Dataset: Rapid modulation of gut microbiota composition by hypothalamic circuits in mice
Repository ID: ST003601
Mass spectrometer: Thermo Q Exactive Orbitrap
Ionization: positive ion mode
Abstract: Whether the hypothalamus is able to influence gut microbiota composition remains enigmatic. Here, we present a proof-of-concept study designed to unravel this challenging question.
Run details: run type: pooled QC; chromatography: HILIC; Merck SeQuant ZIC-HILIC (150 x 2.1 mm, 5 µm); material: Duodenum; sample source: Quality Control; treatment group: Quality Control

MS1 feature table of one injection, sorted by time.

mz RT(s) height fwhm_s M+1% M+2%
169.097 782 7.0e5 29 8 -
266.160 782 5.2e5 13 - -
350.734 782 3.2e5 13 - -
358.208 782 2.1e5 13 - -
373.281 782 2.1e5 36 16 -
252.144 782 1.6e5 16 - -
114.033 782 1.1e5 84 - -
278.135 782 8.9e4 26 - -
262.907 782 7.9e4 26 - -
183.975 782 7.3e4 29 - -
388.305 782 4.5e4 87 - -
80.033 782 3.7e4 71 - -
210.935 782 3.7e4 23 - -
210.124 782 3.5e4 32 - -
156.066 782 3.3e4 39 - -
137.107 782 3.1e4 23 - -
158.154 782 3.0e4 23 - -
88.076 785 6.9e5 103 - -
142.948 785 3.9e5 32 - -
152.071 785 1.5e5 52 - -
439.266 785 1.5e5 16 - -
235.092 785 1.1e5 16 - -
164.930 785 9.2e4 29 - -
227.926 785 7.9e4 23 - -
240.925 785 6.9e4 26 - -
95.064 785 5.6e4 55 - -
158.922 785 4.9e4 23 - -
415.193 785 4.8e4 16 - -
223.988 785 4.3e4 32 - -
139.988 785 3.7e4 65 - -
227.125 789 4.9e5 58 8 -
107.967 789 2.6e5 29 - -
224.113 789 7.7e4 26 - -
234.956 789 6.6e4 26 - -
282.119 789 6.0e4 45 - -
319.124 789 5.3e4 16 - -
319.161 789 5.0e4 29 - -
175.954 789 4.9e4 23 - -
199.975 789 3.5e4 16 - -
271.074 789 3.0e4 29 - -
202.180 789 2.6e4 19 - -
178.993 789 2.4e4 13 - -
79.990 792 6.9e5 16 - -
248.124 792 2.7e5 13 - -
204.098 792 2.0e5 13 - -
121.076 792 9.4e4 16 - -
222.149 792 7.6e4 51 - -
430.302 792 6.8e4 13 - -
126.128 792 6.0e4 23 - -
128.143 792 5.3e4 23 - -
210.112 792 5.1e4 65 - -
80.948 792 4.8e4 29 - -
127.050 792 3.7e4 52 - -
95.024 792 3.7e4 48 - -
188.128 792 3.4e4 39 - -
172.108 792 3.3e4 32 - -
185.092 792 2.7e4 23 - -
123.941 795 4.0e4 26 - -
484.324 802 6.3e4 13 - -
146.096 802 3.0e4 29 - -
83.040 805 2.3e5 39 - -
83.056 805 1.5e5 19 - -
68.045 805 2.5e4 67 - -
184.073 808 1.2e6 16 - -
64.526 808 1.1e6 16 - -
104.071 808 9.5e5 13 - -
83.058 808 5.8e5 19 - -
408.643 808 1.8e5 16 - -
117.066 808 1.4e5 19 - -
166.062 808 1.4e5 13 - -
242.150 808 5.6e4 97 - -
258.128 811 1.2e6 16 - -
84.057 811 7.6e5 219 5 -
258.136 811 4.7e5 16 - -
258.132 811 4.3e5 16 - -
308.090 811 3.9e5 16 - -
382.226 811 3.3e5 16 - -
131.081 811 2.0e5 22 - -
221.018 811 2.0e5 16 - -
443.588 811 1.6e5 13 - -
542.674 811 1.2e5 13 - -
102.128 811 7.7e4 87 - -
115.073 811 6.0e4 61 - -
118.091 811 5.6e4 138 - -
173.129 811 5.5e4 22 - -
95.056 811 4.9e4 180 - -
105.110 811 4.8e4 19 - -
138.066 811 4.5e4 151 - -
174.128 811 4.5e4 151 - -
181.097 811 3.4e4 717 - -
79.990 814 8.5e5 48 - -
67.042 814 5.3e5 193 - -
371.169 814 4.4e5 19 - -
266.160 814 4.0e5 13 - -
60.081 814 3.0e5 585 - -
86.071 814 2.1e5 296 - -
83.041 814 1.9e5 26 - -
387.296 814 1.6e5 13 - -
515.354 814 1.4e5 13 - -
358.035 814 1.0e5 16 - -
